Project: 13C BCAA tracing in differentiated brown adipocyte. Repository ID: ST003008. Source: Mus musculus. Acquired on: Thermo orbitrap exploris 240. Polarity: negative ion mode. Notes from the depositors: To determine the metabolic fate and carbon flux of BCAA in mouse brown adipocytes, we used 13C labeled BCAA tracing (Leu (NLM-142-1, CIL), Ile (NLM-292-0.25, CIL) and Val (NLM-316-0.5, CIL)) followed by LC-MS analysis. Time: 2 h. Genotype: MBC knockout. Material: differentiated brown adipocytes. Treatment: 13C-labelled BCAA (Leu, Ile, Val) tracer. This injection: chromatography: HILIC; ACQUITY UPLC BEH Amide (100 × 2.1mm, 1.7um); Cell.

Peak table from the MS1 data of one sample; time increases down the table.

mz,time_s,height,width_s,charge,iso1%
233.9243,32,9.0e4,2,-,-
201.0249,32,8.6e4,1,-,-
395.3891,32,7.9e4,2,-,-
269.2123,32,7.7e4,4,-,-
118.9269,32,7.5e4,3,-,-
239.9701,32,7.4e4,2,-,-
223.1009,32,7.4e4,1,-,-
197.0429,32,7.2e4,3,-,-
84.9909,32,7.0e4,3,-,-
161.0455,32,6.7e4,23,-,-
213.9638,33,9.2e5,2,1,6
179.9890,33,7.5e5,13,-,-
156.9908,33,5.7e5,1,-,-
421.2027,33,4.7e5,2,1,28
305.1759,33,4.3e5,2,-,-
465.2890,33,4.3e5,1,1,28
424.1773,33,4.0e5,2,1,17
223.0201,33,3.3e5,7,-,-
455.2683,33,3.1e5,1,-,-
88.0039,33,2.7e5,5,-,-
226.0180,33,2.2e5,2,-,-
253.2173,33,2.2e5,2,-,-
340.2093,33,2.1e5,2,-,-
469.2840,33,2.0e5,1,-,-
94.0046,33,2.0e5,13,-,-
149.9945,33,2.0e5,13,-,-
208.9405,33,1.9e5,1,-,-
277.1809,33,1.7e5,2,-,-
495.1395,33,1.5e5,3,-,-
305.0234,33,1.5e5,9,-,-
419.2389,33,1.5e5,3,-,-
505.2474,33,1.3e5,1,-,-
111.9472,33,1.2e5,13,-,-
292.8915,33,1.1e5,5,-,-
96.9601,33,1.1e5,10,-,-
381.3734,33,1.0e5,3,-,-
345.2811,33,1.0e5,2,-,-
233.0853,33,9.7e4,2,-,-
335.2231,33,9.1e4,1,-,-
511.1134,33,9.0e4,1,-,-
437.1766,33,8.6e4,1,-,-
165.0193,33,8.4e4,2,-,-
617.4222,33,8.3e4,2,-,-
210.9997,33,7.7e4,10,-,-
495.3362,33,7.3e4,1,-,-
441.2525,33,9.1e5,2,1,22
212.0023,33,7.3e5,2,-,-
167.0381,33,7.2e5,6,-,-
248.9733,33,5.8e5,2,-,-
161.9136,33,3.2e5,3,-,-
426.1357,33,2.7e5,3,1,21
423.1609,33,2.5e5,3,-,-
651.3762,33,2.3e5,2,-,-
673.3577,33,2.1e5,2,-,-
258.1219,33,2.1e5,2,-,-
383.1423,33,1.8e5,3,-,-
489.1904,33,1.8e5,2,-,-
81.2968,33,1.3e5,2,-,-
374.8941,33,1.3e5,4,-,-
156.9985,33,1.2e5,17,-,-
603.4068,33,1.2e5,2,-,-
665.3915,33,1.0e5,2,-,-
212.0751,33,1.0e5,4,-,-
437.2576,33,1.0e5,2,-,-
162.9537,33,9.8e4,2,-,-
154.0371,33,9.8e4,2,-,-
356.1710,33,9.7e4,2,-,-
235.9537,33,8.7e4,3,-,-
223.0127,33,7.8e4,1,-,-
118.0047,33,7.0e4,4,-,-
396.1458,33,7.8e5,3,1,22
183.0118,33,4.4e5,3,-,-
467.3045,33,4.0e5,4,-,-
637.3599,33,3.4e5,1,-,-
409.1454,33,2.5e5,2,-,-
623.3441,33,2.4e5,3,-,-
277.1446,33,2.3e5,2,-,-
659.3420,33,2.3e5,2,-,-
369.1269,33,1.6e5,2,-,-
217.0176,33,1.6e5,3,-,-
475.1747,33,1.4e5,2,-,-
249.1497,33,1.3e5,5,-,-
256.9611,33,1.3e5,4,-,-
273.1174,33,1.1e5,4,-,-
505.1642,33,9.4e4,2,-,-
295.1585,33,9.1e4,2,-,-
200.9864,33,9.0e4,2,-,-
183.0088,33,7.8e4,2,-,-
203.0325,33,7.5e4,4,-,-
379.1556,34,7.2e5,3,-,-
156.9908,34,5.7e5,9,-,-
382.1301,34,4.4e5,3,-,-
337.1845,34,3.2e5,3,-,-
412.1200,34,2.6e5,3,-,-
116.0353,34,1.8e5,13,-,-
267.0907,34,1.7e5,15,-,-
481.1233,34,1.5e5,2,-,-
100.9336,34,1.4e5,11,-,-
491.1488,34,1.0e5,2,-,-
491.0144,34,8.2e4,8,-,-
